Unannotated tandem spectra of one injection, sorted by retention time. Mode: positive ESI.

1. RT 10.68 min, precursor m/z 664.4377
133.086 0.03
144.078 0.03
166.090 0.03
177.112 0.03
188.102 0.01
210.116 0.01
289.165 0.01
297.280 0.01
311.299 0.01
377.210 0.03
421.238 0.01
422.244 0.02
613.327 0.01
657.367 0.01
661.478 0.02
662.472 0.02
664.437 1.00

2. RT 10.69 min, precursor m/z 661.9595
117.089 0.05
133.086 0.25
144.078 0.12
155.099 0.07
166.090 0.20
169.198 0.05
177.113 0.21
188.103 0.11
210.118 0.04
221.138 0.09
254.146 0.04
333.187 0.05
377.213 0.14
378.218 0.05
421.242 0.07
485.348 0.04
657.357 0.04
659.469 1.00

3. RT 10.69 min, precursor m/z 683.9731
133.087 1.00
144.076 0.69
166.093 0.50
177.113 0.37
188.102 0.36
221.140 0.25
283.262 0.33
311.295 0.48
312.298 0.28
377.216 0.33
421.236 0.25

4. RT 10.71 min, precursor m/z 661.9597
133.087 0.22
134.089 0.05
144.080 0.11
166.092 0.13
177.113 0.20
188.103 0.11
210.113 0.05
221.135 0.06
222.146 0.04
265.169 0.04
280.262 0.04
289.156 0.05
331.177 0.04
333.185 0.06
377.213 0.10
421.240 0.09
658.366 0.04
659.469 1.00

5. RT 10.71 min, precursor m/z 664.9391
117.098 0.03
133.088 0.07
144.079 0.03
166.088 0.03
177.111 0.05
221.138 0.02
297.278 0.02
377.212 0.03
664.938 1.00

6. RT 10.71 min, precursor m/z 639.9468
131.072 0.15
133.086 0.78
134.092 0.22
144.079 0.85
166.092 0.60
177.113 1.00
188.103 0.33
210.118 0.28
221.136 0.24
265.162 0.19
289.161 0.17
311.296 0.43
333.186 0.26
377.215 0.51
399.270 0.15
421.242 0.49
465.269 0.17
613.346 0.19

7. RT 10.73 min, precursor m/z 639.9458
124.081 0.18
133.087 1.00
144.078 0.63
155.100 0.18
166.089 0.40
177.113 0.96
188.104 0.77
210.113 0.25
221.137 0.33
311.290 0.18
333.189 0.29
375.203 0.18
377.213 0.68
419.225 0.22
421.240 0.18
463.247 0.22
465.264 0.20
499.354 0.18

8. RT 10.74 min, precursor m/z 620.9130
133.086 0.04
144.078 0.06
166.089 0.03
177.113 0.05
188.103 0.02
377.215 0.02
421.247 0.02
613.337 0.02
617.441 0.02
620.911 1.00

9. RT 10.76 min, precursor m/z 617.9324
124.085 0.13
133.087 0.95
144.076 0.49
166.090 0.39
177.113 0.56
178.114 0.17
188.103 0.25
221.140 0.23
289.163 0.14
314.246 0.14
333.186 0.28
377.215 0.31
419.227 0.14
441.314 0.13
457.310 0.13
613.333 0.19
614.342 0.20
615.444 1.00

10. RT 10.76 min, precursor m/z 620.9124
133.087 0.05
144.080 0.03
166.089 0.04
177.111 0.05
221.141 0.02
283.262 0.03
289.163 0.03
333.188 0.02
377.216 0.05
421.238 0.03
613.336 0.02
617.447 0.02
620.911 1.00

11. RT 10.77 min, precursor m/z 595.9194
133.087 1.00
144.079 0.36
166.090 0.54
177.112 0.78
188.101 0.52
221.141 0.22
377.215 0.21
419.223 0.30

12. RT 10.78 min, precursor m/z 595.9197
102.066 0.29
124.080 0.16
133.087 1.00
144.077 0.41
166.091 0.61
177.113 0.71
178.118 0.19
188.102 0.28
210.117 0.22
221.140 0.22
269.249 0.19
333.186 0.25
375.195 0.25
377.215 0.37
419.232 0.17
421.241 0.39
543.380 0.15
569.314 0.26

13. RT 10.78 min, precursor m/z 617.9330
133.087 0.64
144.075 1.00
166.091 0.58
177.113 0.93
188.105 0.45
210.114 0.20
421.229 0.26
441.359 0.20
615.444 0.61

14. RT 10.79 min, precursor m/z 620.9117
133.087 0.05
144.078 0.09
166.090 0.06
177.112 0.06
377.211 0.07
441.354 0.17
620.910 1.00

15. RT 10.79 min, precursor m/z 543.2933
142.938 0.07
423.340 0.03
463.336 0.06
541.404 0.03
543.292 1.00

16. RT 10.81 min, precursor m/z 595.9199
133.087 0.74
134.089 0.33
144.076 0.41
166.091 0.45
177.112 1.00
221.140 0.16
333.191 0.38
377.215 0.25
421.241 0.31
529.371 0.17
569.306 0.20

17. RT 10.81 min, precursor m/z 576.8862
133.087 0.09
144.077 0.06
166.092 0.07
177.112 0.07
221.140 0.04
227.202 0.05
253.216 0.12
255.231 0.12
281.248 0.07
283.262 0.18
309.281 0.06
333.185 0.04
377.221 0.05
441.355 0.10
576.887 1.00

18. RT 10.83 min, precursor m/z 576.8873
133.086 0.05
144.078 0.06
166.093 0.04
177.113 0.09
227.198 0.03
232.130 0.04
253.214 0.07
255.230 0.06
281.247 0.04
283.265 0.08
347.157 0.03
377.219 0.03
421.239 0.04
499.358 0.03
576.888 1.00

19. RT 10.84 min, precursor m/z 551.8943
133.086 0.89
144.080 0.91
166.091 0.76
177.113 0.85
188.103 0.42
199.173 0.55
227.201 0.41
255.233 1.00
283.262 0.69
311.295 0.75
377.219 0.63

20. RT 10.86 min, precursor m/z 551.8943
133.087 1.00
144.077 0.74
155.098 0.27
166.090 0.60
177.113 0.90
188.104 0.31
210.116 0.23
221.140 0.43
227.201 0.21
255.231 0.55
283.263 0.45
311.295 0.50
377.216 0.48
378.237 0.26
421.242 0.47
463.239 0.23
507.277 0.29
525.283 0.54

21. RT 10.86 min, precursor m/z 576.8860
144.081 0.11
177.112 0.24
253.217 0.13
255.231 0.28
283.261 0.24
576.886 1.00

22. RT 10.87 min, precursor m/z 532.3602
115.966 0.06
133.086 0.07
144.077 0.08
177.113 0.07
532.358 1.00

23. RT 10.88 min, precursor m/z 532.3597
144.076 0.09
166.090 0.05
177.113 0.05
188.101 0.03
377.211 0.04
419.233 0.05
421.235 0.03
525.287 0.05
532.358 1.00

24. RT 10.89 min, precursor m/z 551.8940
133.087 1.00
144.078 0.39
177.112 0.53
255.228 0.45
311.296 0.30
333.188 0.42
377.218 0.44

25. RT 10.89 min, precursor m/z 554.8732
133.085 0.11
177.111 0.10
199.170 0.12
227.200 0.14
255.231 0.15
283.261 0.13
311.295 0.15
554.873 1.00

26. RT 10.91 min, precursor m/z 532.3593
133.088 0.04
144.077 0.05
177.113 0.04
221.138 0.05
333.190 0.04
377.217 0.06
395.219 0.04
481.271 0.03
525.290 0.05
530.412 0.04
532.359 1.00

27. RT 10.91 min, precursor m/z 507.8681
133.089 1.00
144.076 0.46
166.093 0.36
177.114 0.78
377.216 0.53
437.236 0.41

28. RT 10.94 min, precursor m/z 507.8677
133.086 1.00
144.077 0.74
166.089 0.45
177.113 0.98
421.242 0.31
481.256 0.49

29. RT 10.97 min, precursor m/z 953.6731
953.675 1.00

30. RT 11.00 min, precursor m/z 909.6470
909.647 1.00

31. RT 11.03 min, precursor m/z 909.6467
909.646 1.00

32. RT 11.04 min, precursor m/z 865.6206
177.111 0.02
865.621 1.00

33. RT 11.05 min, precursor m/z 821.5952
133.090 0.02
821.595 1.00

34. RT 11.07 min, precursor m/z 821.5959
177.111 0.01
821.595 1.00

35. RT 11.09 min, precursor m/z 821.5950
821.594 1.00

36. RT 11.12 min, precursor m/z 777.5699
184.072 0.02
775.471 0.02
775.550 0.02
777.569 1.00

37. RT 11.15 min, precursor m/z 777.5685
184.072 0.07
775.474 0.05
775.529 0.07
777.568 1.00

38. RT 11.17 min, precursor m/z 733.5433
308.294 0.03
733.543 1.00

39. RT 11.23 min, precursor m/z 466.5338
270.316 0.05
466.534 1.00

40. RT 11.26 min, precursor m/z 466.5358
466.535 1.00

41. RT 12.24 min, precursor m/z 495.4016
494.565 0.59
495.402 1.00
495.571 0.24

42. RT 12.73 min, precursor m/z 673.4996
283.261 0.04
307.261 0.05
670.524 0.07
671.531 0.06
673.499 1.00

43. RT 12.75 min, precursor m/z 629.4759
626.505 0.08
627.513 0.06
629.474 1.00

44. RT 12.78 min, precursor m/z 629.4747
626.510 0.03
629.476 1.00

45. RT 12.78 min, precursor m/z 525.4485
270.243 0.08
270.320 0.04
522.599 0.24
523.435 0.35
523.601 0.21
525.449 1.00

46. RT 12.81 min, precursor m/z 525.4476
522.597 0.24
523.430 0.56
523.599 0.22
525.447 1.00

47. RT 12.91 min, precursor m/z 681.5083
255.233 0.06
269.249 0.19
309.275 0.06
555.364 0.04
679.550 0.06
681.509 1.00

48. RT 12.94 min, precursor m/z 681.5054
255.237 0.06
269.248 0.26
679.557 0.05
681.506 1.00

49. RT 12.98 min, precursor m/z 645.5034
267.236 0.08
643.492 1.00
645.501 0.23

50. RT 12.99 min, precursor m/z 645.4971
307.273 0.04
643.488 1.00
645.499 0.24

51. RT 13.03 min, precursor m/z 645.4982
253.216 0.09
643.490 1.00
645.495 0.19

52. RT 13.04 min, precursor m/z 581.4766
311.299 0.04
581.476 1.00

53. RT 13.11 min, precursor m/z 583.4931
581.482 0.04
583.493 1.00

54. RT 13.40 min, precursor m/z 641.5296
283.264 0.20
284.265 0.15
311.292 0.23
312.299 0.05
638.609 0.11
639.509 0.05
639.615 0.06
641.532 1.00

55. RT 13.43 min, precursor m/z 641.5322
283.265 0.25
284.269 0.08
311.295 0.35
312.299 0.07
638.605 0.07
639.611 0.11
641.532 1.00

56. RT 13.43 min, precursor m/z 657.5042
281.248 0.10
307.265 0.09
654.536 0.08
657.504 1.00

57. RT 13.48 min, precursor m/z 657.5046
307.258 0.02
654.533 0.06
655.535 0.02
657.504 1.00

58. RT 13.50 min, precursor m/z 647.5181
241.213 0.04
255.234 0.05
269.246 0.09
283.268 0.04
284.264 0.03
647.521 1.00

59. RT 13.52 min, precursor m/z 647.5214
241.218 0.05
255.230 0.06
269.251 0.12
270.256 0.05
647.522 1.00

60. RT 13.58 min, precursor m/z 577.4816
576.503 0.05
577.483 1.00

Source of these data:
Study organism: Homo sapiens
Mass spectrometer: maXis
Run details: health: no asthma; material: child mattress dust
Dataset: Mattress Dust
